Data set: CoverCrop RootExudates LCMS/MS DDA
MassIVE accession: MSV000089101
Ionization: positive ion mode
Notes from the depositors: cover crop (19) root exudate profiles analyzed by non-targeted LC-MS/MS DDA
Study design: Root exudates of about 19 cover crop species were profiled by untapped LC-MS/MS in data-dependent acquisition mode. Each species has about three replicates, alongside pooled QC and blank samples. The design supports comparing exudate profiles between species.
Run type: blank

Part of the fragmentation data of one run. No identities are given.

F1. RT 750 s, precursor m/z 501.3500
mz,intensity
129.0555,103
133.0747,224
141.0905,107
204.9174,210
220.2189,197
277.1639,174
295.1738,455
295.1865,199
378.2535,197
406.9547,286
416.1861,161
433.1567,116
456.2708,94
501.3497,999

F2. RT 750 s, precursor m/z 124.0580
mz,intensity
66.0308,160
80.0516,275
83.0613,999
84.0422,284
107.0586,204
107.0657,187
108.0866,382

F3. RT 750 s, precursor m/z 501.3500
mz,intensity
165.0492,440
231.1651,389
290.1910,474
295.1629,372
295.1791,999
301.0695,339
335.8031,322
381.8638,440
387.1288,525
400.9836,778
454.2684,356
456.3512,474
461.2493,423
492.8313,339

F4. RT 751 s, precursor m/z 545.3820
mz,intensity
104.1077,999
189.0711,404
273.0865,468
291.8728,383
336.9657,425
393.0020,638
415.1758,383
431.1675,850
461.1186,383
499.2757,404
504.2438,404

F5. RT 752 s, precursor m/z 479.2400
mz,intensity
110.0526,103
133.0862,88
156.0554,406
157.0628,109
157.0712,133
208.9698,88
245.1237,121
318.1568,330
318.1698,86
319.1660,413
367.1426,999
368.1432,106
378.2844,121
438.2688,144

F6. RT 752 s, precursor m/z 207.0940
mz,intensity
79.0615,151
83.0543,133
83.0633,848
97.9636,98
98.9650,182
99.0816,148
107.0646,202
119.0587,87
124.0779,182
124.0897,999
125.0774,110
148.0866,255
148.0930,794
165.1141,125

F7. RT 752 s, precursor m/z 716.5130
mz,intensity
239.2352,26
251.1021,37
261.1399,22
263.2336,27
266.9704,26
277.1074,18
313.2715,18
453.3883,27
464.1865,21
490.0496,21
575.5021,999
576.5087,286
576.5279,72
613.2819,21

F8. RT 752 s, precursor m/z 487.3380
mz,intensity
136.0819,310
177.9602,431
198.8568,413
201.0890,327
220.2553,999
226.9165,568
275.1354,517
280.1848,551
284.8328,327
356.1961,396
366.9410,310

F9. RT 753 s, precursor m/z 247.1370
mz,intensity
83.0592,21
92.0570,19
107.0666,22
116.0620,34
124.0867,999
125.0902,125
136.9133,32
148.0846,148
148.0915,87
165.1201,21
185.1010,23
218.0956,26
219.0549,19
230.1455,29

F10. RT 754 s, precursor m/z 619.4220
mz,intensity
174.0306,655
231.1963,758
325.1407,930
388.2635,723
528.8969,999
575.3252,620

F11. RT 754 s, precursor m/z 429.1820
mz,intensity
88.0785,154
118.9685,110
121.0654,209
147.1185,99
191.0295,99
205.1157,115
245.1407,104
270.0166,143
273.1508,231
301.1370,269
317.0908,999
318.0850,105
318.0952,115
389.1904,121

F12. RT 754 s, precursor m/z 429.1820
mz,intensity
140.9588,153
154.0865,153
173.0271,351
177.0939,183
208.1514,191
217.1051,252
219.1356,153
249.1381,206
258.0730,191
291.1588,160
317.0807,999
389.2203,244
393.3713,183
412.2683,160

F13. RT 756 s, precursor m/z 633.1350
mz,intensity
195.1400,366
218.9307,999
222.9846,244
228.1598,231
239.8582,231
416.9437,256
446.7755,268
490.9106,292
507.1906,292
521.0372,256
528.8864,341
546.3654,329
569.8702,305
622.1691,317

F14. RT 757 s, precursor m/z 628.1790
mz,intensity
207.0335,32
223.0640,180
224.0661,33
266.9994,69
281.0515,107
297.0815,56
341.0224,150
342.0150,40
355.0711,999
356.0717,215
371.0993,279
372.0995,136
429.0854,136
430.0941,33

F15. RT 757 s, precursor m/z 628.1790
mz,intensity
223.0642,204
266.9958,19
267.0071,32
281.0530,145
282.0535,30
297.0853,58
341.0197,120
342.0230,27
355.0699,999
356.0696,188
371.1031,332
372.0983,72
429.0910,117
430.0858,24

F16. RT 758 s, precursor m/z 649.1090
mz,intensity
278.1801,527
307.0583,500
361.0626,915
399.1261,666
445.9646,500
486.3413,777
496.8575,999
510.5919,694
578.3351,555
632.4153,555
634.9109,500

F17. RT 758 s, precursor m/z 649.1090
mz,intensity
283.8558,82
320.0222,70
336.8926,55
392.3981,61
395.8415,67
440.2842,76
508.4146,70
516.5345,88
587.8482,100
649.1153,999

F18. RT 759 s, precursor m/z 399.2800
mz,intensity
118.9750,347
129.0710,377
149.0565,333
164.1180,420
217.1096,362
237.9142,347
279.1306,290
315.1550,565
341.0152,347
365.1829,290
381.2109,347
381.3040,999
382.1855,333
382.2127,290

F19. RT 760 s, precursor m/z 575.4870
mz,intensity
67.0452,480
114.1034,559
137.1294,740
163.1593,939
178.9132,500
239.2356,719
246.2332,520
263.2401,500
275.0201,740
281.0734,500
343.2351,999
387.0620,540
409.1015,719
519.1525,540

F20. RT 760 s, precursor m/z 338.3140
mz,intensity
69.0704,234
81.0694,178
83.0858,385
95.0874,334
97.0984,251
97.1046,999
100.0753,235
107.0896,535
109.0999,170
121.1005,442
125.0980,237
135.1193,484
149.1373,453
163.1469,269

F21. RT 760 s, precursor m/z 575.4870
mz,intensity
95.0856,999
95.0903,276
97.0376,212
107.0870,299
125.1001,589
125.1357,734
137.1278,212
239.2337,405
240.2483,251
245.2201,232
292.2194,328
425.3288,898
465.1956,290
489.2875,473

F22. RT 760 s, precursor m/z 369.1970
mz,intensity
93.0374,265
95.0155,999
97.0998,245
107.0896,357
132.9859,306
137.0569,642
178.0954,295
179.0759,285
183.0981,306
235.1387,285
256.1785,418
265.1136,255
313.0522,316
329.2122,295

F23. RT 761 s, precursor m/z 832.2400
mz,intensity
207.0403,116
221.0893,277
281.0502,283
282.0532,80
355.0717,999
355.0966,69
356.0692,288
356.0827,69
429.0920,75
489.0618,124
502.8934,84
503.1159,94
504.1106,83
832.2430,392

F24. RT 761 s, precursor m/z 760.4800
mz,intensity
184.0742,73
185.0835,26
203.0129,27
211.0883,27
347.1263,31
395.1017,28
499.8644,31
518.3356,26
519.2770,26
578.6985,43
620.5433,35
635.8895,26
732.7830,27
760.4895,999

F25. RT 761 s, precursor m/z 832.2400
mz,intensity
221.0847,140
281.0521,219
281.0666,69
282.0461,52
341.0096,76
355.0719,999
356.0714,114
357.0673,67
429.0675,56
577.1108,65
692.5432,59
787.5099,47
815.5650,41
832.2437,196

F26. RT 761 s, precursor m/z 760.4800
mz,intensity
181.0482,644
184.0699,466
221.1272,910
280.2563,555
283.8409,999
301.2187,644
333.1237,444
344.8244,799
504.2631,488
547.3486,688
593.3517,444
630.5902,510
688.2272,644
753.0090,577

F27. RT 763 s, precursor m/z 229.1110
mz,intensity
69.0744,66
80.0461,58
107.0593,58
124.0861,48
132.0888,284
134.9832,48
144.0527,69
146.0630,122
146.9003,48
148.0892,999
153.0427,58
173.1040,64
174.1286,58
175.1318,48

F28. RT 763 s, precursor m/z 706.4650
mz,intensity
96.9214,583
194.2008,777
400.1571,999
455.1136,500
461.1205,527
506.1203,527
551.3228,666
590.7655,583
607.3978,500
662.4216,527
664.4792,694
679.4296,749

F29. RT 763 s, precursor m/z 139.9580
mz,intensity
58.0259,37
62.9644,45
80.9699,122
80.9747,102
81.0550,43
82.0645,133
98.0543,43
98.9667,49
98.9826,61
100.0783,999
105.0675,37
122.0947,35

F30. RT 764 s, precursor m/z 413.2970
mz,intensity
167.0380,105
167.0655,152
173.0550,169
196.9357,123
231.0961,111
242.9638,164
267.1213,158
277.0635,146
301.1364,117
314.0840,175
315.1296,169
351.1902,111
367.2045,222
413.2953,999
